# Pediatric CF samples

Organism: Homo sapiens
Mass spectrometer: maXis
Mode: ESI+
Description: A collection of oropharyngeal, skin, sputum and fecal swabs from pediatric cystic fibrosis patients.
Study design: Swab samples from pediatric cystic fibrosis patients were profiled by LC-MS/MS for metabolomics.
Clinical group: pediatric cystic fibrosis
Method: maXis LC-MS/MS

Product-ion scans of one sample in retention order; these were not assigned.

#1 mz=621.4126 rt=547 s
> 621.4088=999
> 337.1042=512
> 619.4604=349
> 313.2360=339
> 619.4288=236
> 357.2646=137
> 265.1380=116
> 393.2021=112
> 320.2062=110
> 184.0686=110
> 319.1457=95
> 185.1142=93
> 318.1952=86
> 338.0991=85
> 105.0334=84
> 618.4402=83
> 440.4044=83
> 189.1598=81

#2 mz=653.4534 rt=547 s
> 337.1023=999
> 338.1083=215
> 651.4445=101
> 651.3215=59
> 465.3847=34
> 339.1060=33
> 186.1301=33
> 259.2362=32
> 650.3330=31
> 87.0444=30
> 238.0704=25
> 327.1989=24
> 650.4810=24
> 283.1748=24
> 341.2283=24
> 203.1269=23
> 261.1727=23
> 570.2597=22

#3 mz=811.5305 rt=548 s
> 811.5256=999
> 495.3606=501
> 184.0723=495
> 337.1033=401
> 365.1348=331
> 809.5455=287
> 177.1119=242
> 496.3690=208
> 809.6760=173
> 207.9972=165
> 309.2776=151
> 808.5753=150
> 499.3894=140
> 443.2636=123
> 467.3385=121
> 690.8688=112
> 809.5930=109
> 133.0780=107

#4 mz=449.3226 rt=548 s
> 449.3244=999
> 447.2878=121
> 135.1156=109
> 93.0701=78
> 289.2556=75
> 251.1251=72
> 411.2713=69
> 367.3379=67
> 187.1390=62
> 333.1843=62
> 107.0830=59
> 117.0591=58
> 123.0788=58
> 312.2336=57
> 283.2314=56
> 227.1040=53
> 95.0827=52
> 133.0995=51

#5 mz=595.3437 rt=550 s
> 595.3437=999
> 539.2801=216
> 465.2063=70
> 540.2811=64
> 483.2163=29
> 259.0339=26
> 593.3405=25
> 593.4202=20
> 466.2146=15
> 425.3464=14
> 484.2470=13
> 195.1202=13
> 146.0995=12
> 213.1727=12
> 251.1289=12
> 199.1372=11
> 537.2690=11
> 285.2450=11

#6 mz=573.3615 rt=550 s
> 257.0284=999
> 239.0200=212
> 211.0224=170
> 183.0300=138
> 167.0352=129
> 337.1066=110
> 571.3452=80
> 261.1199=54
> 258.0340=49
> 275.0391=48
> 313.0905=48
> 570.4144=46
> 573.3615=45
> 247.1295=44
> 109.1018=42
> 111.0442=41
> 137.0226=40
> 165.0187=39

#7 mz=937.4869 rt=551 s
> 595.3449=999
> 596.3494=425
> 937.4754=104
> 921.6415=48
> 597.3487=46
> 365.1342=45
> 599.3655=43
> 163.1461=41
> 199.1236=39
> 283.2621=39
> 461.3531=38
> 277.2081=37
> 283.1611=37
> 653.0919=36
> 509.2241=36
> 227.1337=35
> 598.3539=35
> 649.4434=34

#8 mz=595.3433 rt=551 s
> 595.3417=999
> 539.2837=177
> 540.2849=75
> 593.3229=40
> 465.2084=39
> 258.0292=30
> 257.0295=26
> 484.2141=18
> 239.1451=18
> 483.2216=17
> 593.4265=16
> 139.1141=15
> 311.2987=15
> 493.2774=15
> 466.2083=15
> 592.3886=15
> 251.1298=13
> 243.1674=13

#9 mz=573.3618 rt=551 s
> 257.0287=999
> 239.0195=336
> 183.0260=221
> 171.0278=204
> 211.0223=197
> 243.0124=117
> 199.0208=100
> 165.0158=99
> 258.0359=80
> 275.0430=68
> 163.1074=62
> 571.3983=60
> 139.0342=60
> 299.0717=47
> 125.0645=47
> 171.1044=47
> 227.0355=45
> 225.0746=44

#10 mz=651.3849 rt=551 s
> 337.1036=999
> 278.9890=654
> 338.1087=182
> 335.0486=122
> 296.9971=121
> 279.9876=78
> 211.0913=69
> 232.9799=69
> 353.0611=60
> 649.4272=57
> 260.9751=56
> 250.9972=56
> 341.2198=55
> 339.1153=54
> 207.0034=52
> 133.1026=50
> 204.9892=49
> 649.3824=49

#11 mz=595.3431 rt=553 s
> 593.3288=999
> 595.3434=670
> 537.2658=277
> 538.2637=99
> 199.1307=94
> 481.2050=91
> 539.2778=83
> 493.2779=79
> 465.2067=70
> 463.1944=68
> 437.2115=67
> 139.1113=64
> 593.4424=58
> 425.1397=55
> 593.5197=54
> 337.1043=52
> 111.0790=49
> 125.0620=44

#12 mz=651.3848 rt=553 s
> 278.9907=999
> 337.1043=768
> 297.0006=248
> 335.0481=149
> 250.9946=131
> 279.9982=116
> 338.1077=89
> 232.9860=86
> 207.0023=71
> 260.9810=69
> 409.1267=68
> 160.9970=56
> 353.0706=54
> 465.1844=52
> 649.4629=49
> 292.1997=44
> 337.1481=43
> 204.9927=41

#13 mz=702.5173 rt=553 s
> 542.4413=999
> 540.4559=665
> 541.4665=422
> 543.4404=254
> 702.5203=172
> 425.1485=151
> 184.0721=139
> 700.4445=104
> 157.1221=100
> 339.2869=91
> 700.4938=89
> 369.0769=89
> 522.4406=85
> 687.4800=80
> 699.4849=76
> 699.3753=64
> 340.2837=62
> 137.1046=56

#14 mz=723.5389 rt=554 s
> 542.4390=999
> 117.0896=952
> 233.1740=948
> 175.1316=670
> 721.3735=495
> 291.2160=469
> 563.3741=311
> 157.1192=302
> 349.2583=292
> 621.3284=274
> 543.4401=257
> 505.3294=233
> 215.1605=221
> 447.2878=217
> 621.4205=194
> 487.3156=180
> 186.1226=178
> 679.4540=165

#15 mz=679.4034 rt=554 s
> 679.4029=999
> 365.1351=521
> 337.1032=229
> 366.1332=166
> 623.3369=131
> 677.4401=112
> 480.4063=58
> 209.1159=49
> 183.2088=44
> 177.1142=44
> 162.9729=41
> 499.4481=37
> 258.9803=34
> 509.4076=33
> 209.0457=31
> 677.3465=30
> 363.2509=30
> 338.1181=29

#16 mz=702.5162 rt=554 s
> 540.4639=999
> 542.4404=905
> 541.4630=420
> 543.4539=387
> 702.5103=354
> 184.0748=320
> 425.1422=223
> 687.4886=205
> 340.2817=178
> 699.4611=172
> 175.1306=171
> 117.0922=165
> 700.4986=147
> 339.2908=147
> 337.1057=142
> 291.2167=133
> 544.4466=129
> 369.0799=117

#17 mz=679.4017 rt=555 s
> 679.4012=999
> 365.1348=425
> 337.1050=112
> 623.3425=73
> 366.1423=72
> 338.1063=54
> 309.2722=39
> 624.3456=33
> 677.4738=32
> 229.0373=28
> 677.4222=26
> 183.0314=26
> 677.3854=25
> 327.2000=24
> 184.0748=24
> 109.1036=22
> 277.2169=22
> 623.2862=22

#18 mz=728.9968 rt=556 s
> 728.9966=999
> 505.3352=455
> 447.2896=392
> 233.1738=383
> 186.1234=382
> 389.2490=342
> 234.1766=251
> 621.4172=245
> 563.3701=215
> 331.2078=167
> 133.0881=155
> 175.1316=153
> 727.4069=148
> 390.2478=144
> 718.0043=138
> 291.2123=137
> 365.1236=134
> 725.4644=133

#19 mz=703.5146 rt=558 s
> 540.4629=999
> 184.0736=707
> 701.5145=363
> 339.2878=298
> 701.4604=294
> 233.1712=280
> 542.4407=280
> 541.4633=261
> 377.3192=245
> 703.5236=245
> 701.4299=217
> 687.4688=216
> 244.1619=196
> 700.4500=193
> 117.0885=149
> 370.0809=138
> 133.0851=127
> 389.2436=110

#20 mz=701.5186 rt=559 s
> 540.4586=999
> 184.0716=416
> 339.2877=309
> 117.0903=297
> 699.4824=254
> 227.1248=231
> 522.4489=219
> 505.3328=186
> 542.4340=185
> 541.4508=180
> 175.1331=168
> 542.4644=165
> 157.1252=150
> 697.4973=129
> 233.1757=126
> 176.1340=119
> 365.2743=115
> 377.3229=105

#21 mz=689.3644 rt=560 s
> 689.3600=999
> 497.2703=484
> 479.2600=389
> 687.4199=355
> 687.5052=282
> 197.0090=267
> 498.2885=205
> 184.0730=188
> 633.2958=166
> 395.2053=138
> 480.2654=128
> 243.0857=104
> 686.4946=101
> 321.1352=92
> 423.1970=87
> 178.9932=87
> 634.2872=85
> 253.0513=84

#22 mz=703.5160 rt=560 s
> 540.4611=999
> 184.0742=711
> 701.4483=184
> 703.5206=181
> 541.4694=176
> 233.1738=160
> 339.2878=129
> 701.5507=125
> 364.2631=124
> 365.1382=113
> 542.4447=112
> 700.4608=110
> 687.4803=103
> 377.3254=97
> 133.0847=94
> 289.1995=90
> 177.1109=85
> 425.3158=84

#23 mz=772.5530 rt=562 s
> 184.0735=999
> 459.3189=249
> 292.2207=215
> 207.0994=182
> 769.0026=169
> 770.5555=162
> 337.1017=136
> 425.3398=121
> 769.6053=119
> 431.3121=112
> 227.1297=106
> 271.1748=104
> 365.0148=102
> 257.1759=101
> 133.0927=101
> 115.0749=94
> 401.2115=94
> 120.0495=93

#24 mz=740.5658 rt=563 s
> 311.2918=999
> 260.2366=653
> 312.2936=503
> 184.0713=448
> 243.2087=405
> 133.0871=241
> 231.2077=219
> 338.1041=180
> 740.5683=176
> 737.5618=172
> 560.4978=169
> 261.2194=153
> 738.4834=143
> 147.1148=141
> 542.4930=139
> 77.0150=135
> 261.2434=129
> 505.3351=127

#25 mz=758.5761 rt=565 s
> 184.0716=999
> 260.2388=347
> 143.1073=180
> 755.5543=167
> 278.2437=147
> 560.5094=133
> 243.2073=129
> 756.5551=128
> 459.3197=106
> 364.3178=101
> 543.4939=92
> 542.4988=91
> 237.1287=88
> 135.0774=87
> 561.5053=85
> 723.5417=83
> 722.5508=82
> 301.2896=81

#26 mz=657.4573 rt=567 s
> 311.2934=999
> 312.2974=391
> 133.0887=68
> 383.2097=67
> 655.4716=66
> 149.0985=55
> 137.0580=52
> 227.1256=52
> 217.1366=47
> 163.1532=44
> 95.0859=43
> 483.3771=42
> 415.2770=41
> 221.1392=40
> 174.1023=39
> 311.3448=39
> 265.0640=38
> 152.0055=37

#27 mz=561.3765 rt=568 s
> 561.3792=999
> 559.4249=116
> 559.3864=116
> 314.2735=101
> 256.2275=75
> 117.0725=71
> 249.1090=70
> 261.1087=68
> 195.0641=66
> 143.0952=65
> 249.1348=65
> 105.0703=63
> 235.1303=59
> 241.1057=58
> 203.0663=58
> 227.1253=55
> 177.1865=54
> 559.3362=54

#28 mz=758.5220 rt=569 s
> 758.5156=999
> 184.0736=951
> 560.5004=471
> 755.5625=404
> 175.1313=400
> 756.5414=341
> 447.2962=318
> 300.2903=317
> 563.3732=310
> 737.5066=259
> 561.4982=246
> 157.1249=224
> 755.4592=214
> 193.1407=195
> 115.0752=193
> 243.2128=183
> 389.2446=177
> 342.2980=175

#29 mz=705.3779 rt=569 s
> 705.3828=999
> 184.0735=294
> 361.1617=182
> 365.1349=169
> 702.4510=162
> 649.3184=136
> 703.4903=131
> 702.9605=113
> 505.3319=89
> 476.2363=82
> 339.2831=82
> 147.0456=81
> 117.0881=79
> 207.1045=79
> 540.4581=76
> 189.1135=72
> 375.1878=71
> 133.0833=67

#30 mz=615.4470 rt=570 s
> 615.4440=999
> 613.4518=180
> 331.1700=79
> 177.1114=66
> 255.2350=66
> 427.3554=64
> 613.4044=64
> 179.0664=56
> 287.1277=52
> 149.0945=50
> 284.0442=49
> 387.2681=49
> 232.0747=46
> 210.1880=43
> 247.2492=40
> 167.1088=39
> 91.0559=39
> 249.1036=39

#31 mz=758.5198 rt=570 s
> 758.5173=999
> 184.0723=841
> 563.3769=338
> 755.5401=321
> 756.5634=303
> 175.1344=300
> 291.2159=296
> 389.2492=273
> 621.4316=223
> 622.4204=207
> 157.1198=186
> 755.0486=186
> 756.0471=185
> 737.5078=184
> 215.1423=167
> 505.3283=167
> 576.4895=161
> 331.2203=155

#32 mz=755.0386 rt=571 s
> 175.1320=999
> 233.1755=982
> 447.2938=779
> 157.1208=671
> 186.1240=629
> 117.0903=619
> 563.3755=452
> 115.0748=426
> 291.2159=405
> 621.4189=305
> 755.0426=302
> 349.2563=284
> 505.3374=281
> 389.2477=279
> 273.1852=274
> 425.3086=271
> 679.4665=265
> 244.1634=264

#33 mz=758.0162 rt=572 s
> 758.0181=999
> 184.0722=763
> 186.1233=482
> 175.1319=433
> 389.2469=336
> 447.2927=288
> 506.3365=267
> 157.1038=228
> 563.3770=218
> 737.4946=217
> 233.1717=211
> 756.0397=206
> 755.5587=199
> 215.1449=162
> 621.4188=162
> 115.0764=156
> 117.0902=155
> 448.2953=155

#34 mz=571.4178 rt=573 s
> 571.4120=999
> 217.1064=111
> 287.1484=83
> 188.1158=79
> 569.4410=68
> 155.1074=67
> 100.0466=60
> 173.1221=59
> 309.2727=58
> 313.2329=57
> 177.0490=54
> 455.3495=53
> 245.0728=51
> 243.2148=49
> 326.2703=47
> 451.3398=47
> 177.0913=47
> 205.1234=47

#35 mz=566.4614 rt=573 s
> 311.2914=999
> 312.2866=211
> 564.4199=141
> 313.3028=131
> 196.1052=121
> 168.0320=92
> 265.1883=88
> 145.0674=87
> 135.1131=81
> 563.4202=75
> 133.0883=75
> 505.3303=72
> 167.1411=72
> 326.2541=69
> 175.1496=66
> 530.4615=65
> 245.0724=63
> 95.1033=62

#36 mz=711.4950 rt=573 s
> 708.3999=999
> 709.4148=425
> 709.5366=382
> 707.3873=289
> 709.4677=264
> 708.4972=229
> 221.1432=173
> 227.1273=162
> 365.1531=140
> 679.4903=113
> 87.0404=107
> 261.1709=104
> 143.1050=90
> 279.1861=90
> 95.0964=88
> 359.2009=88
> 561.3632=85
> 333.2962=84

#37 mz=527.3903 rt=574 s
> 527.3865=999
> 209.1156=151
> 147.1145=72
> 137.1341=62
> 142.9352=52
> 379.2451=47
> 161.1293=46
> 228.1305=46
> 436.4457=44
> 297.1998=43
> 177.1270=42
> 397.3250=42
> 211.0925=42
> 165.1136=40
> 239.0868=40
> 381.3008=40
> 399.1911=40
> 189.1414=39

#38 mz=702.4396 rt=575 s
> 295.0080=999
> 313.0174=625
> 223.0236=211
> 369.0852=164
> 425.1464=124
> 276.9962=117
> 296.0081=113
> 249.0054=107
> 351.0692=102
> 314.0233=93
> 702.4482=69
> 699.4767=67
> 113.0603=66
> 267.0115=63
> 250.0050=60
> 184.0713=59
> 311.0045=52
> 339.2886=51

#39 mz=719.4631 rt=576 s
> 719.4692=999
> 667.3306=214
> 531.3680=193
> 423.2018=172
> 283.0100=167
> 717.4666=159
> 311.0032=130
> 301.0204=115
> 397.2221=109
> 339.0801=109
> 349.1310=109
> 337.0975=106
> 236.9994=103
> 255.0115=103
> 437.2120=98
> 321.0610=96
> 239.0198=89
> 361.2365=88

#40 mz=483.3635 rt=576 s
> 483.3674=999
> 481.3660=206
> 480.3654=134
> 466.3836=103
> 174.1292=92
> 255.2252=80
> 481.5503=71
> 82.0710=68
> 464.3261=64
> 207.0658=61
> 275.2740=59
> 325.2613=58
> 111.1064=57
> 89.0595=57
> 215.0469=50
> 207.1062=50
> 481.4804=50
> 217.1963=49

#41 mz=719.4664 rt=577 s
> 719.4684=999
> 423.1986=275
> 667.3294=262
> 437.2120=251
> 339.0678=242
> 717.4893=241
> 236.9999=235
> 367.1359=230
> 333.0342=218
> 311.0046=195
> 531.3658=171
> 264.9953=156
> 211.0254=155
> 293.0630=132
> 127.0039=108
> 227.1271=108
> 292.9901=103
> 239.0183=99

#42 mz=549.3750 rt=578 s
> 549.3707=999
> 245.1379=291
> 547.3704=230
> 407.3101=191
> 511.3874=191
> 341.3092=186
> 189.1076=170
> 227.1311=162
> 89.0616=143
> 532.3342=124
> 342.3085=117
> 97.0955=112
> 98.1287=109
> 133.0999=100
> 267.2703=96
> 235.1241=93
> 139.1081=92
> 221.1600=90

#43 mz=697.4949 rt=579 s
> 695.4005=999
> 695.4770=156
> 697.4971=111
> 509.3831=104
> 694.4624=104
> 157.1197=96
> 227.1258=92
> 695.5670=90
> 409.2321=72
> 361.2402=70
> 349.2619=65
> 439.1552=65
> 233.1714=63
> 693.4771=60
> 311.3000=58
> 679.4694=58
> 339.2817=57
> 115.0788=55

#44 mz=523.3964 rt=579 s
> 523.3905=999
> 521.3745=124
> 209.1129=107
> 219.2152=71
> 436.3179=68
> 277.2189=67
> 239.1855=63
> 211.0960=62
> 373.2815=59
> 153.0624=53
> 490.3381=53
> 268.3042=50
> 520.9615=49
> 153.0857=48
> 369.3012=48
> 239.1252=47
> 465.3961=46
> 329.2336=45

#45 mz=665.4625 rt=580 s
> 665.4581=999
> 663.4319=176
> 663.4689=165
> 505.3478=121
> 211.0942=83
> 477.3645=82
> 409.2191=70
> 506.3660=68
> 267.1190=64
> 663.5491=60
> 365.1346=51
> 125.0982=42
> 225.1616=35
> 298.2718=33
> 283.2682=32
> 390.2419=32
> 662.3931=30
> 455.3685=29

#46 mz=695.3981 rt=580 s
> 695.3987=999
> 693.4557=630
> 593.3188=257
> 521.2753=141
> 693.3920=125
> 189.1122=121
> 109.1008=120
> 639.3323=108
> 594.3375=103
> 679.4521=96
> 336.1924=93
> 621.3181=92
> 233.1802=85
> 532.3680=81
> 155.1423=80
> 164.9148=80
> 347.2495=79
> 149.1003=77

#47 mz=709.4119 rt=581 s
> 709.4117=999
> 707.3961=332
> 653.3517=113
> 579.2772=64
> 651.3345=61
> 365.1349=32
> 654.3549=30
> 577.2599=24
> 315.0367=20
> 297.0260=19
> 580.2782=19
> 652.3422=18
> 523.2194=18
> 597.2839=17
> 707.4838=15
> 578.2659=13
> 607.3411=13
> 655.3566=12

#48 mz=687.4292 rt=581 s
> 297.0228=999
> 315.0336=520
> 225.0407=234
> 295.0114=161
> 371.0982=150
> 301.0146=138
> 251.0208=126
> 298.0271=104
> 483.3614=99
> 227.1317=95
> 481.3880=75
> 249.0016=71
> 267.0131=69
> 229.0349=68
> 357.0807=65
> 316.0323=61
> 651.4768=56
> 226.0460=56

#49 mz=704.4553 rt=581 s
> 297.0236=999
> 315.0339=931
> 295.0088=227
> 371.0985=226
> 313.0174=220
> 225.0393=187
> 427.1568=181
> 316.0353=171
> 223.0259=138
> 651.3355=118
> 269.0273=116
> 369.0798=109
> 249.0024=105
> 702.4455=104
> 267.0138=95
> 298.0269=86
> 299.0295=83
> 701.4540=79

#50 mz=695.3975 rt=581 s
> 695.3972=999
> 693.4709=265
> 399.2363=173
> 227.1255=170
> 505.3499=106
> 593.3332=104
> 692.4918=92
> 177.1165=91
> 413.2812=88
> 521.2743=85
> 85.1090=80
> 549.3661=79
> 565.2631=79
> 693.4131=72
> 621.3367=70
> 91.0635=69
> 383.2583=69
> 189.1632=68

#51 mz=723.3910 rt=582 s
> 723.3898=999
> 667.3301=160
> 668.3337=67
> 611.2657=58
> 337.1053=42
> 333.0380=39
> 721.4966=27
> 612.2772=25
> 721.4169=21
> 721.5905=21
> 593.2603=18
> 555.2111=18
> 239.0896=16
> 669.3275=15
> 425.2065=15
> 287.0315=14
> 465.2062=14
> 324.1505=13

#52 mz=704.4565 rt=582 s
> 315.0324=999
> 297.0230=943
> 371.0934=210
> 295.0071=209
> 313.0168=201
> 298.0269=126
> 225.0408=121
> 269.0271=106
> 337.1025=105
> 267.0092=100
> 316.0372=99
> 651.3311=94
> 427.1602=94
> 323.0737=78
> 249.0011=72
> 223.0231=71
> 365.1336=66
> 251.0152=63

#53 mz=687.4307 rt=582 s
> 297.0216=999
> 315.0341=734
> 685.4918=208
> 225.0389=197
> 313.0125=123
> 481.3830=122
> 371.1023=110
> 227.1235=108
> 251.0188=108
> 298.0294=103
> 651.4816=92
> 269.0288=80
> 179.0365=78
> 333.0413=75
> 387.2341=73
> 245.1393=72
> 347.1476=61
> 389.2329=59

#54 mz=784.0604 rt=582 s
> 393.2955=999
> 413.2700=572
> 175.1317=542
> 233.1749=372
> 184.0720=270
> 414.2672=264
> 117.0911=234
> 186.1228=224
> 394.2990=195
> 157.1227=181
> 291.2182=180
> 621.4167=179
> 505.3353=136
> 273.1873=132
> 784.0587=127
> 781.5807=114
> 407.2954=111
> 389.2449=102

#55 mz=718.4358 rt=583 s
> 423.2020=999
> 323.1470=462
> 295.1507=301
> 715.4907=300
> 424.2012=288
> 497.2752=272
> 239.0890=267
> 397.2220=242
> 367.1347=219
> 267.0842=217
> 311.0036=209
> 311.0793=197
> 716.5156=152
> 525.2662=142
> 237.0069=139
> 184.0731=136
> 324.1546=127
> 425.1982=113

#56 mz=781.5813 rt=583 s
> 393.2942=999
> 413.2628=497
> 233.1742=347
> 117.0914=210
> 394.3019=202
> 175.1320=199
> 779.4466=178
> 781.5796=133
> 291.2176=126
> 779.5576=110
> 159.1385=82
> 349.2513=80
> 465.3395=74
> 505.3336=67
> 447.2951=66
> 737.4976=66
> 621.4166=65
> 215.1725=63

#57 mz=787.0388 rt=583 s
> 393.2957=999
> 787.0406=470
> 394.2976=440
> 184.0722=307
> 413.2638=295
> 414.2646=277
> 784.5579=170
> 117.0914=135
> 505.3359=128
> 233.1761=123
> 215.1463=121
> 621.4135=95
> 563.3772=92
> 186.1220=91
> 389.2559=87
> 737.4998=87
> 447.2961=82
> 273.1870=74

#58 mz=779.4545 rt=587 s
> 779.4564=999
> 175.1329=478
> 117.0913=416
> 115.0747=300
> 233.1737=286
> 157.1195=210
> 505.3319=187
> 563.3808=145
> 777.5168=123
> 166.1273=114
> 367.2727=112
> 137.1093=109
> 447.2938=109
> 184.0715=104
> 251.1780=100
> 775.4776=91
> 621.4127=87
> 616.4593=85

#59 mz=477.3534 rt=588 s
> 477.3530=999
> 127.1115=42
> 347.1808=41
> 227.1993=40
> 337.1120=31
> 123.1147=27
> 193.0854=25
> 95.0875=24
> 105.0702=23
> 147.1306=22
> 81.0694=22
> 208.1387=19
> 474.4073=19
> 107.0822=19
> 154.0974=18
> 189.1762=17
> 141.0954=16
> 151.1488=16

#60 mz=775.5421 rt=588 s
> 535.2509=999
> 479.1948=794
> 610.3289=686
> 423.1227=623
> 157.1220=453
> 609.3334=444
> 175.1300=440
> 233.1710=434
> 367.0713=414
> 775.5404=404
> 405.1119=389
> 772.6200=373
> 377.1160=346
> 773.5462=320
> 758.5602=317
> 365.1391=272
> 773.6153=268
> 133.0847=262

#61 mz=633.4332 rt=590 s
> 633.4326=999
> 631.4517=221
> 249.1074=150
> 263.1238=150
> 347.2168=140
> 211.0963=100
> 377.2340=99
> 561.4083=93
> 477.3519=91
> 631.5095=91
> 283.2667=90
> 378.2574=88
> 319.1880=88
> 349.1658=84
> 247.1259=81
> 630.5347=81
> 124.1209=79
> 133.1542=79

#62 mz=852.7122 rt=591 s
> 283.2618=999
> 284.2629=259
> 852.7062=256
> 133.0873=131
> 415.3437=78
> 850.6210=64
> 365.0190=61
> 251.1637=60
> 159.1171=60
> 327.2860=57
> 309.1922=54
> 849.5659=51
> 117.0900=49
> 310.2572=49
> 848.6458=49
> 176.1456=48
> 325.2343=45
> 483.3735=45

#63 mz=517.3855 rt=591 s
> 261.1431=999
> 517.3801=551
> 233.1127=256
> 95.0850=141
> 262.1456=138
> 189.1644=98
> 263.1713=96
> 515.3588=93
> 235.1344=91
> 125.1035=90
> 230.1305=86
> 234.1228=86
> 119.0936=85
> 91.0567=84
> 151.1094=81
> 341.3079=80
> 181.1272=79
> 255.2439=78

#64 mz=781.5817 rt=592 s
> 779.4550=999
> 175.1314=791
> 117.0903=469
> 781.5784=386
> 291.2148=378
> 115.0782=373
> 233.1745=317
> 407.2974=256
> 157.1211=246
> 215.1427=216
> 184.0752=197
> 349.2567=192
> 231.1574=172
> 778.5464=166
> 272.1779=165
> 360.2469=160
> 234.1789=145
> 206.1386=141

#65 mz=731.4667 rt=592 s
> 731.4725=999
> 337.1006=159
> 729.5139=149
> 177.1128=148
> 728.5751=109
> 309.2764=103
> 184.0745=99
> 505.3551=91
> 249.1119=89
> 729.4631=79
> 95.0951=76
> 338.1089=75
> 455.1885=72
> 728.5158=71
> 281.1794=70
> 247.2097=65
> 262.2568=64
> 323.2601=64

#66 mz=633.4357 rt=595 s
> 351.2274=999
> 631.4003=647
> 275.1978=543
> 477.3452=490
> 631.4474=419
> 478.3713=363
> 193.1228=352
> 151.1502=326
> 631.5447=319
> 519.3531=301
> 630.5087=293
> 318.1639=270
> 113.0772=264
> 279.1972=259
> 209.0789=250
> 291.2259=250
> 349.1553=250
> 235.1459=248

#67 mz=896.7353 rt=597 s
> 283.2596=999
> 896.7323=336
> 284.2667=154
> 233.1698=141
> 133.0844=122
> 89.0598=97
> 893.6356=93
> 365.1422=73
> 181.1313=71
> 621.4454=71
> 414.2758=70
> 353.2674=68
> 383.2057=68
> 454.0558=68
> 271.0860=67
> 271.2610=67
> 669.4932=65
> 204.1537=65

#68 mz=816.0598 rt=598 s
> 816.0593=999
> 813.5759=415
> 813.6328=399
> 447.2914=367
> 186.1237=288
> 175.1326=279
> 233.1729=240
> 389.2520=219
> 563.3732=210
> 505.3306=194
> 814.0770=181
> 117.0889=173
> 621.4191=168
> 244.1658=166
> 679.4544=154
> 273.1859=151
> 157.1242=145
> 331.2184=140

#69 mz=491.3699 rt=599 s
> 491.3712=999
> 235.1291=232
> 163.1107=70
> 105.0619=65
> 488.3517=59
> 208.1050=52
> 107.0862=47
> 236.1337=41
> 174.0984=37
> 189.0860=37
> 233.0827=35
> 113.0602=34
> 167.1032=32
> 289.1561=31
> 401.8116=31
> 283.2458=29
> 489.4050=29
> 291.1844=29

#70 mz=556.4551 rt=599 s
> 164.0791=999
> 553.4302=983
> 140.0690=905
> 167.1064=897
> 185.0903=866
> 316.2017=819
> 139.0807=796
> 165.0570=796
> 201.8621=796
> 236.1892=796
> 217.1266=781
> 131.0768=765
> 219.1323=765
> 259.1091=765
> 97.1204=726
> 337.9092=726
> 397.2886=726
> 317.1747=655

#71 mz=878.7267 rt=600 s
> 309.2782=999
> 533.3741=948
> 534.3836=574
> 310.2788=320
> 878.7273=255
> 876.4187=239
> 535.3901=192
> 265.2184=165
> 875.5862=149
> 875.6946=121
> 876.6620=115
> 365.1312=94
> 459.4356=91
> 306.1435=90
> 165.1176=87
> 189.1285=86
> 231.2062=86
> 278.1559=85

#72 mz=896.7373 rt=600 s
> 283.2610=999
> 133.0865=416
> 896.7433=360
> 177.1117=268
> 207.1008=260
> 284.2634=218
> 221.1449=170
> 147.0482=167
> 163.0770=159
> 227.1940=137
> 159.1014=136
> 251.1240=126
> 415.0372=124
> 327.2957=119
> 239.1449=108
> 893.5903=108
> 815.5436=104
> 575.3292=102

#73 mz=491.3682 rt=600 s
> 491.3679=999
> 217.1205=113
> 209.1175=97
> 121.0955=81
> 227.1659=73
> 189.0886=68
> 235.1276=67
> 455.3195=66
> 189.1645=60
> 449.3310=60
> 175.1439=59
> 217.1509=59
> 253.1985=59
> 147.1204=57
> 303.1797=53
> 284.9970=52
> 413.3263=52
> 139.1464=51

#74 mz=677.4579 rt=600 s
> 677.4557=999
> 365.1346=717
> 675.4606=247
> 337.1087=205
> 421.2169=151
> 674.4764=93
> 283.2664=87
> 338.1018=87
> 489.3534=86
> 506.3530=86
> 505.3442=79
> 674.5325=65
> 195.1025=63
> 467.3775=59
> 421.2512=54
> 189.1235=53
> 505.3902=53
> 121.1012=50
